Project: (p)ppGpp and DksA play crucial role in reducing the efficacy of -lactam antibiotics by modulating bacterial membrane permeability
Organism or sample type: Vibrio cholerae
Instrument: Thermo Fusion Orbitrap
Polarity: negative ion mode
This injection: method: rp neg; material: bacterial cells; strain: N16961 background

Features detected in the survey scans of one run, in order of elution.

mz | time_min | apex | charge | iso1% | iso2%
364.878 | 8.85 | 8.6e3 | - | - | -
614.273 | 8.85 | 8.2e3 | - | - | -
498.916 | 8.85 | 8.2e3 | - | - | -
324.993 | 8.88 | 3.0e4 | - | - | -
415.021 | 8.88 | 2.8e4 | - | - | -
514.893 | 8.88 | 2.7e4 | - | - | -
223.097 | 8.88 | 2.4e4 | - | - | -
442.894 | 8.88 | 2.3e4 | - | - | -
347.014 | 8.88 | 1.9e4 | - | - | -
588.898 | 8.88 | 1.9e4 | - | - | -
353.024 | 8.88 | 1.9e4 | - | - | -
317.023 | 8.88 | 1.8e4 | - | - | -
94.995 | 8.88 | 1.5e4 | - | - | -
300.902 | 8.88 | 1.5e4 | - | - | -
543.213 | 8.88 | 1.1e4 | - | - | -
114.990 | 8.88 | 1.1e4 | - | - | -
325.029 | 8.88 | 9.4e3 | - | - | -
477.002 | 8.88 | 8.6e3 | - | - | -
287.012 | 8.91 | 3.0e4 | - | - | -
322.977 | 8.91 | 2.9e4 | - | - | -
371.015 | 8.91 | 2.8e4 | - | - | -
397.031 | 8.91 | 1.5e4 | - | - | -
383.051 | 8.91 | 1.3e4 | - | - | -
148.950 | 8.91 | 1.2e4 | - | - | -
197.003 | 8.91 | 1.2e4 | - | - | -
378.984 | 8.91 | 9.5e3 | - | - | -
274.992 | 8.94 | 3.2e4 | - | - | -
367.020 | 8.94 | 2.9e4 | - | - | -
250.995 | 8.94 | 2.5e4 | - | - | -
398.990 | 8.94 | 2.0e4 | - | - | -
254.986 | 8.94 | 1.8e4 | - | - | -
229.009 | 8.94 | 1.1e4 | - | - | -
329.023 | 8.94 | 9.7e3 | - | - | -
275.012 | 8.94 | 9.5e3 | - | - | -
367.040 | 8.94 | 8.9e3 | - | - | -
463.161 | 8.97 | 3.1e4 | - | - | -
303.007 | 8.97 | 3.0e4 | - | - | -
343.020 | 8.97 | 2.9e4 | - | - | -
255.006 | 8.97 | 2.1e4 | - | - | -
220.984 | 8.97 | 1.8e4 | - | - | -
270.981 | 8.97 | 1.8e4 | - | - | -
417.156 | 8.97 | 1.6e4 | - | - | -
379.931 | 8.97 | 1.6e4 | - | - | -
349.029 | 8.97 | 1.5e4 | - | - | -
375.985 | 8.97 | 1.3e4 | - | - | -
235.000 | 8.97 | 1.3e4 | - | - | -
178.994 | 8.97 | 1.1e4 | - | - | -
216.937 | 8.97 | 1.1e4 | - | - | -
572.852 | 8.97 | 1.1e4 | - | - | -
298.992 | 8.97 | 8.7e3 | - | - | -
344.996 | 9.00 | 3.2e4 | - | - | -
447.027 | 9.00 | 2.8e4 | - | - | -
286.992 | 9.00 | 2.8e4 | - | - | -
348.993 | 9.00 | 2.2e4 | - | - | -
351.045 | 9.00 | 1.5e4 | - | - | -
578.869 | 9.00 | 1.3e4 | - | - | -
328.904 | 9.00 | 1.2e4 | - | - | -
228.903 | 9.00 | 1.1e4 | - | - | -
251.011 | 9.00 | 1.1e4 | - | - | -
377.025 | 9.00 | 1.0e4 | - | - | -
249.964 | 9.00 | 9.3e3 | - | - | -
362.941 | 9.03 | 3.3e4 | - | - | -
374.907 | 9.03 | 3.2e4 | - | - | -
272.997 | 9.03 | 3.2e4 | - | - | -
433.048 | 9.03 | 2.5e4 | - | - | -
316.987 | 9.03 | 2.0e4 | - | - | -
240.929 | 9.03 | 1.9e4 | - | - | -
267.006 | 9.03 | 1.9e4 | - | - | -
359.993 | 9.03 | 1.6e4 | - | - | -
389.025 | 9.03 | 1.5e4 | - | - | -
301.008 | 9.03 | 1.3e4 | - | - | -
445.032 | 9.03 | 1.1e4 | - | - | -
507.029 | 9.03 | 1.0e4 | - | - | -
565.031 | 9.03 | 9.9e3 | - | - | -
401.042 | 9.06 | 2.4e4 | - | - | -
299.012 | 9.06 | 1.9e4 | - | - | -
403.021 | 9.06 | 1.9e4 | - | - | -
405.000 | 9.06 | 1.4e4 | - | - | -
413.042 | 9.06 | 1.3e4 | - | - | -
230.989 | 9.06 | 1.2e4 | - | - | -
294.954 | 9.09 | 3.2e4 | - | - | -
162.982 | 9.09 | 2.8e4 | - | - | -
312.990 | 9.09 | 2.6e4 | - | - | -
321.211 | 9.09 | 2.4e4 | - | - | -
391.897 | 9.09 | 1.9e4 | - | - | -
292.983 | 9.09 | 1.9e4 | - | - | -
334.977 | 9.09 | 1.1e4 | - | - | -
389.006 | 9.12 | 3.4e4 | - | - | -
365.004 | 9.12 | 3.1e4 | - | - | -
436.987 | 9.12 | 3.0e4 | - | - | -
315.008 | 9.12 | 2.7e4 | - | - | -
157.012 | 9.12 | 2.7e4 | - | - | -
319.019 | 9.12 | 2.5e4 | - | - | -
214.994 | 9.12 | 2.2e4 | - | - | -
342.984 | 9.12 | 2.2e4 | - | - | -
174.002 | 9.12 | 2.0e4 | - | - | -
375.026 | 9.12 | 1.6e4 | - | - | -
321.014 | 9.12 | 1.5e4 | - | - | -
372.974 | 9.12 | 1.5e4 | - | - | -
381.036 | 9.12 | 1.2e4 | - | - | -
258.981 | 9.15 | 2.9e4 | - | - | -
445.011 | 9.15 | 2.2e4 | - | - | -
510.882 | 9.15 | 1.9e4 | - | - | -
379.020 | 9.15 | 1.8e4 | - | - | -
293.003 | 9.15 | 1.7e4 | - | - | -
429.037 | 9.15 | 1.4e4 | - | - | -
461.043 | 9.15 | 1.2e4 | - | - | -
483.029 | 9.15 | 1.2e4 | - | - | -
445.048 | 9.15 | 1.2e4 | - | - | -
298.888 | 9.15 | 1.0e4 | - | - | -
406.996 | 9.18 | 3.0e4 | - | - | -
421.011 | 9.18 | 2.7e4 | - | - | -
307.019 | 9.18 | 2.6e4 | - | - | -
339.005 | 9.18 | 2.5e4 | - | - | -
313.009 | 9.18 | 1.9e4 | - | - | -
435.027 | 9.18 | 1.8e4 | - | - | -
527.034 | 9.18 | 1.6e4 | - | - | -
385.031 | 9.18 | 1.5e4 | - | - | -
478.998 | 9.18 | 1.3e4 | - | - | -
415.058 | 9.18 | 1.3e4 | - | - | -
439.001 | 9.21 | 3.1e4 | - | - | -
547.021 | 9.21 | 3.0e4 | - | - | -
404.981 | 9.21 | 2.7e4 | - | - | -
431.032 | 9.21 | 2.1e4 | - | - | -
295.002 | 9.21 | 1.7e4 | - | - | -
339.025 | 9.21 | 1.6e4 | - | - | -
327.007 | 9.21 | 1.3e4 | - | - | -
296.978 | 9.24 | 2.8e4 | - | - | -
318.999 | 9.24 | 1.9e4 | - | - | -
383.013 | 9.24 | 1.7e4 | - | - | -
308.916 | 9.24 | 1.6e4 | - | - | -
427.021 | 9.24 | 1.6e4 | - | - | -
330.983 | 9.24 | 1.4e4 | - | - | -
583.023 | 9.24 | 1.2e4 | - | - | -
463.002 | 9.27 | 2.5e4 | - | - | -
613.012 | 9.27 | 2.5e4 | - | - | -
310.993 | 9.27 | 2.0e4 | - | - | -
448.987 | 9.27 | 1.9e4 | - | - | -
178.994 | 9.27 | 1.6e4 | - | - | -
327.008 | 9.27 | 1.3e4 | - | - | -
363.025 | 9.27 | 1.1e4 | - | - | -
411.007 | 9.30 | 3.2e4 | - | - | -
377.004 | 9.30 | 2.6e4 | - | - | -
399.026 | 9.30 | 2.3e4 | - | - | -
443.013 | 9.30 | 2.3e4 | - | - | -
453.018 | 9.30 | 2.3e4 | - | - | -
160.976 | 9.30 | 1.7e4 | - | - | -
359.013 | 9.30 | 1.7e4 | - | - | -
465.054 | 9.30 | 1.3e4 | - | - | -
443.032 | 9.30 | 1.1e4 | - | - | -
394.994 | 9.33 | 3.1e4 | - | - | -
357.015 | 9.33 | 2.9e4 | - | - | -
529.030 | 9.33 | 2.6e4 | - | - | -
429.017 | 9.33 | 2.5e4 | - | - | -
481.029 | 9.33 | 2.5e4 | - | - | -
485.024 | 9.33 | 2.4e4 | - | - | -
561.036 | 9.33 | 2.3e4 | - | - | -
312.992 | 9.33 | 2.2e4 | - | - | -
366.984 | 9.33 | 1.7e4 | - | - | -
441.016 | 9.33 | 1.7e4 | - | - | -
308.978 | 9.33 | 1.5e4 | - | - | -
459.028 | 9.33 | 1.5e4 | - | - | -
566.991 | 9.33 | 1.2e4 | - | - | -
533.042 | 9.36 | 3.3e4 | - | - | -
400.985 | 9.36 | 3.0e4 | - | - | -
397.010 | 9.36 | 3.0e4 | - | - | -
497.024 | 9.36 | 2.9e4 | - | - | -
393.016 | 9.36 | 2.8e4 | - | - | -
483.045 | 9.36 | 2.7e4 | - | - | -
479.014 | 9.36 | 2.7e4 | - | - | -
381.015 | 9.36 | 2.3e4 | - | - | -
409.010 | 9.36 | 2.2e4 | - | - | -
461.023 | 9.36 | 1.9e4 | - | - | -
349.009 | 9.36 | 1.9e4 | - | - | -
467.033 | 9.36 | 1.9e4 | - | - | -
479.034 | 9.36 | 1.8e4 | - | - | -
543.046 | 9.36 | 1.8e4 | - | - | -
411.026 | 9.36 | 1.7e4 | - | - | -
509.023 | 9.36 | 1.7e4 | - | - | -
454.978 | 9.36 | 1.7e4 | - | - | -
345.015 | 9.36 | 1.7e4 | - | - | -
391.020 | 9.36 | 1.5e4 | - | - | -
559.041 | 9.36 | 1.4e4 | - | - | -
518.990 | 9.38 | 2.9e4 | - | - | -
363.006 | 9.38 | 2.9e4 | - | - | -
290.987 | 9.38 | 2.8e4 | - | - | -
424.986 | 9.38 | 2.5e4 | - | - | -
425.023 | 9.38 | 1.8e4 | - | - | -
369.015 | 9.38 | 1.7e4 | - | - | -
577.031 | 9.38 | 1.7e4 | - | - | -
511.040 | 9.38 | 1.6e4 | - | - | -
298.976 | 9.38 | 1.4e4 | - | - | -
356.996 | 9.41 | 2.8e4 | - | - | -
362.988 | 9.41 | 2.5e4 | - | - | -
406.976 | 9.41 | 2.0e4 | - | - | -
336.973 | 9.41 | 1.7e4 | - | - | -
330.999 | 9.47 | 2.6e4 | - | - | -
364.985 | 9.47 | 2.5e4 | - | - | -
342.979 | 9.47 | 1.6e4 | - | - | -
380.996 | 9.50 | 3.0e4 | - | - | -
486.984 | 9.50 | 2.2e4 | - | - | -
515.051 | 9.50 | 2.2e4 | - | - | -
473.023 | 9.50 | 1.4e4 | - | - | -
499.040 | 9.50 | 1.3e4 | - | - | -
366.999 | 9.53 | 2.6e4 | - | - | -
401.021 | 9.53 | 2.2e4 | - | - | -
463.039 | 9.53 | 1.7e4 | - | - | -
428.997 | 9.56 | 3.3e4 | - | - | -
368.979 | 9.56 | 3.3e4 | - | - | -
471.008 | 9.56 | 3.0e4 | - | - | -
480.992 | 9.56 | 2.4e4 | - | - | -
438.983 | 9.56 | 2.3e4 | - | - | -
513.035 | 9.56 | 2.0e4 | - | - | -
530.989 | 9.56 | 2.0e4 | - | - | -
395.014 | 9.56 | 1.9e4 | - | - | -
457.029 | 9.56 | 1.9e4 | - | - | -
407.014 | 9.56 | 1.9e4 | - | - | -
675.045 | 9.56 | 1.8e4 | - | - | -
413.022 | 9.56 | 1.8e4 | - | - | -
631.003 | 9.56 | 1.8e4 | - | - | -
495.045 | 9.56 | 1.7e4 | - | - | -
433.028 | 9.56 | 1.6e4 | - | - | -
418.976 | 9.56 | 1.6e4 | - | - | -
459.026 | 9.56 | 1.5e4 | - | - | -
565.048 | 9.59 | 3.4e4 | - | - | -
352.984 | 9.59 | 3.3e4 | - | - | -
475.020 | 9.59 | 2.9e4 | - | - | -
461.004 | 9.59 | 2.6e4 | - | - | -
387.006 | 9.59 | 2.6e4 | - | - | -
547.057 | 9.59 | 2.5e4 | - | - | -
527.014 | 9.59 | 2.5e4 | - | - | -
439.019 | 9.59 | 2.4e4 | - | - | -
442.995 | 9.59 | 2.2e4 | - | - | -
595.021 | 9.59 | 1.9e4 | - | - | -
160.842 | 9.59 | 1.5e4 | - | - | -
549.036 | 9.59 | 1.4e4 | - | - | -
427.001 | 9.62 | 2.8e4 | - | - | -
348.990 | 9.62 | 2.7e4 | - | - | -
412.985 | 9.62 | 2.4e4 | - | - | -
507.026 | 9.62 | 2.4e4 | - | - | -
545.042 | 9.62 | 2.3e4 | - | - | -
617.024 | 9.62 | 2.3e4 | - | - | -
384.990 | 9.62 | 2.3e4 | - | - | -
661.030 | 9.62 | 2.3e4 | - | - | -
476.980 | 9.62 | 2.1e4 | - | - | -
643.039 | 9.62 | 2.0e4 | - | - | -
593.043 | 9.62 | 1.8e4 | - | - | -
525.036 | 9.62 | 1.7e4 | - | - | -
527.051 | 9.62 | 1.7e4 | - | - | -
623.032 | 9.62 | 1.4e4 | - | - | -
647.015 | 9.65 | 3.3e4 | - | - | -
552.992 | 9.65 | 3.3e4 | - | - | -
629.024 | 9.65 | 3.2e4 | - | - | -
514.995 | 9.65 | 3.2e4 | - | - | -
450.982 | 9.65 | 3.2e4 | - | - | -
553.011 | 9.65 | 3.2e4 | - | - | -
503.015 | 9.65 | 3.2e4 | - | - | -
457.010 | 9.65 | 3.1e4 | - | - | -
511.020 | 9.65 | 2.9e4 | - | - | -
595.039 | 9.65 | 2.9e4 | - | - | -
647.051 | 9.65 | 2.9e4 | - | - | -
413.003 | 9.65 | 2.9e4 | - | - | -
525.016 | 9.65 | 2.9e4 | - | - | -
456.992 | 9.65 | 2.8e4 | - | - | -
404.997 | 9.65 | 2.8e4 | - | - | -
600.993 | 9.65 | 2.7e4 | - | - | -
431.012 | 9.65 | 2.7e4 | - | - | -
665.005 | 9.65 | 2.6e4 | - | - | -
506.989 | 9.65 | 2.6e4 | - | - | -
597.054 | 9.65 | 2.5e4 | - | - | -
425.004 | 9.65 | 2.4e4 | - | - | -
693.037 | 9.65 | 2.3e4 | - | - | -
459.007 | 9.65 | 2.2e4 | - | - | -
568.987 | 9.65 | 2.1e4 | - | - | -
711.027 | 9.65 | 2.0e4 | - | - | -
641.023 | 9.65 | 2.0e4 | - | - | -
320.978 | 9.65 | 1.9e4 | - | - | -
517.030 | 9.65 | 1.9e4 | - | - | -
495.027 | 9.65 | 1.9e4 | - | - | -
649.030 | 9.65 | 1.8e4 | - | - | -
541.030 | 9.65 | 1.8e4 | - | - | -
493.029 | 9.65 | 1.8e4 | - | - | -
659.015 | 9.65 | 1.8e4 | - | - | -
483.025 | 9.65 | 1.8e4 | - | - | -
627.028 | 9.65 | 1.7e4 | - | - | -
536.981 | 9.65 | 1.7e4 | - | - | -
575.032 | 9.65 | 1.7e4 | - | - | -
498.984 | 9.65 | 1.6e4 | - | - | -
489.035 | 9.65 | 1.5e4 | - | - | -
493.010 | 9.68 | 3.3e4 | - | - | -
563.032 | 9.68 | 3.2e4 | - | - | -
613.029 | 9.68 | 3.2e4 | - | - | -
701.023 | 9.68 | 3.0e4 | - | - | -
585.018 | 9.68 | 2.8e4 | - | - | -
679.021 | 9.68 | 2.8e4 | - | - | -
645.036 | 9.68 | 2.8e4 | - | - | -
414.982 | 9.68 | 2.8e4 | - | - | -
571.002 | 9.68 | 2.7e4 | - | - | -
577.011 | 9.68 | 2.7e4 | - | - | -
593.023 | 9.68 | 2.7e4 | - | - | -
444.992 | 9.68 | 2.6e4 | - | - | -
523.304 | 9.68 | 2.6e4 | - | - | -
476.998 | 9.68 | 2.6e4 | - | - | -
451.019 | 9.68 | 2.5e4 | - | - | -
643.021 | 9.68 | 2.5e4 | - | - | -
603.008 | 9.68 | 2.4e4 | - | - | -
679.057 | 9.68 | 2.3e4 | - | - | -
589.030 | 9.68 | 2.3e4 | - | - | -
627.045 | 9.68 | 2.1e4 | - | - | -
635.014 | 9.68 | 2.0e4 | - | - | -
491.013 | 9.68 | 2.0e4 | - | - | -
824.468 | 9.68 | 2.0e4 | - | - | -
567.027 | 9.68 | 2.0e4 | - | - | -
577.048 | 9.68 | 1.9e4 | - | - | -
644.999 | 9.68 | 1.9e4 | - | - | -
661.011 | 9.68 | 1.9e4 | - | - | -
729.018 | 9.68 | 1.9e4 | - | - | -
579.064 | 9.68 | 1.7e4 | - | - | -
650.990 | 9.68 | 1.7e4 | - | - | -
581.042 | 9.68 | 1.5e4 | - | - | -
607.038 | 9.68 | 1.5e4 | - | - | -
611.070 | 9.68 | 1.5e4 | - | - | -
657.055 | 9.68 | 1.3e4 | - | - | -
579.008 | 9.71 | 3.3e4 | - | - | -
649.011 | 9.71 | 3.3e4 | - | - | -
449.003 | 9.71 | 3.1e4 | - | - | -
697.048 | 9.71 | 3.0e4 | - | - | -
495.008 | 9.71 | 2.9e4 | - | - | -
430.994 | 9.71 | 2.9e4 | - | - | -
538.996 | 9.71 | 2.6e4 | - | - | -
535.020 | 9.71 | 2.6e4 | - | - | -
446.988 | 9.71 | 2.6e4 | - | - | -
611.033 | 9.71 | 2.5e4 | - | - | -
609.017 | 9.71 | 2.4e4 | - | - | -
575.014 | 9.71 | 2.4e4 | - | - | -
477.017 | 9.71 | 2.3e4 | - | - | -
627.008 | 9.71 | 2.3e4 | - | - | -
677.042 | 9.71 | 2.3e4 | - | - | -
629.005 | 9.71 | 2.1e4 | - | - | -
697.011 | 9.71 | 2.1e4 | - | - | -
659.051 | 9.71 | 2.0e4 | - | - | -
855.462 | 9.71 | 2.0e4 | - | - | -
629.060 | 9.71 | 1.9e4 | - | - | -
580.987 | 9.71 | 1.9e4 | - | - | -
591.027 | 9.71 | 1.9e4 | - | - | -
471.025 | 9.71 | 1.8e4 | - | - | -
645.018 | 9.71 | 1.8e4 | - | - | -
663.009 | 9.71 | 1.7e4 | - | - | -
672.992 | 9.71 | 1.7e4 | - | - | -
193.087 | 9.71 | 1.6e4 | - | - | -
574.995 | 9.71 | 1.6e4 | - | - | -
474.982 | 9.71 | 1.6e4 | - | - | -
460.986 | 9.71 | 1.5e4 | - | - | -
655.039 | 9.71 | 1.3e4 | - | - | -
422.988 | 9.74 | 2.8e4 | - | - | -
541.011 | 9.74 | 2.7e4 | - | - | -
558.983 | 9.74 | 2.6e4 | - | - | -
526.995 | 9.74 | 2.6e4 | - | - | -
501.017 | 9.74 | 2.4e4 | - | - | -
559.021 | 9.74 | 2.3e4 | - | - | -
553.028 | 9.74 | 1.8e4 | - | - | -
496.985 | 9.74 | 1.5e4 | - | - | -
618.984 | 9.74 | 1.5e4 | - | - | -
466.994 | 9.77 | 3.4e4 | - | - | -
475.000 | 9.77 | 3.2e4 | - | - | -
512.998 | 9.77 | 3.2e4 | - | - | -
521.005 | 9.77 | 3.1e4 | - | - | -
663.026 | 9.77 | 2.8e4 | - | - | -
398.987 | 9.77 | 2.2e4 | - | - | -
588.992 | 9.77 | 1.7e4 | - | - | -
570.983 | 9.77 | 1.7e4 | - | - | -
223.000 | 9.77 | 1.6e4 | - | - | -
682.997 | 9.77 | 1.5e4 | - | - | -
641.061 | 9.77 | 1.4e4 | - | - | -
677.025 | 9.77 | 1.2e4 | - | - | -
757.483 | 9.80 | 3.0e4 | - | - | -
531.008 | 9.80 | 3.0e4 | - | - | -
434.987 | 9.80 | 3.0e4 | - | - | -
519.007 | 9.80 | 2.9e4 | - | - | -
528.992 | 9.80 | 2.9e4 | - | - | -
687.008 | 9.80 | 2.8e4 | - | - | -
533.022 | 9.80 | 2.8e4 | - | - | -
520.986 | 9.80 | 2.8e4 | - | - | -
611.014 | 9.80 | 2.8e4 | - | - | -
509.004 | 9.80 | 2.7e4 | - | - | -
595.002 | 9.80 | 2.7e4 | - | - | -
681.017 | 9.80 | 2.6e4 | - | - | -
715.039 | 9.80 | 2.6e4 | - | - | -
543.026 | 9.80 | 2.5e4 | - | - | -
489.016 | 9.80 | 2.5e4 | - | - | -
353.216 | 9.80 | 2.5e4 | - | - | -
481.012 | 9.80 | 2.5e4 | - | - | -
918.471 | 9.80 | 2.4e4 | - | - | -
695.033 | 9.80 | 2.4e4 | - | - | -
733.029 | 9.80 | 2.3e4 | - | - | -
494.989 | 9.80 | 2.3e4 | - | - | -
625.011 | 9.80 | 2.2e4 | - | - | -
602.989 | 9.80 | 2.2e4 | - | - | -
523.019 | 9.80 | 2.0e4 | - | - | -
620.999 | 9.80 | 1.9e4 | - | - | -
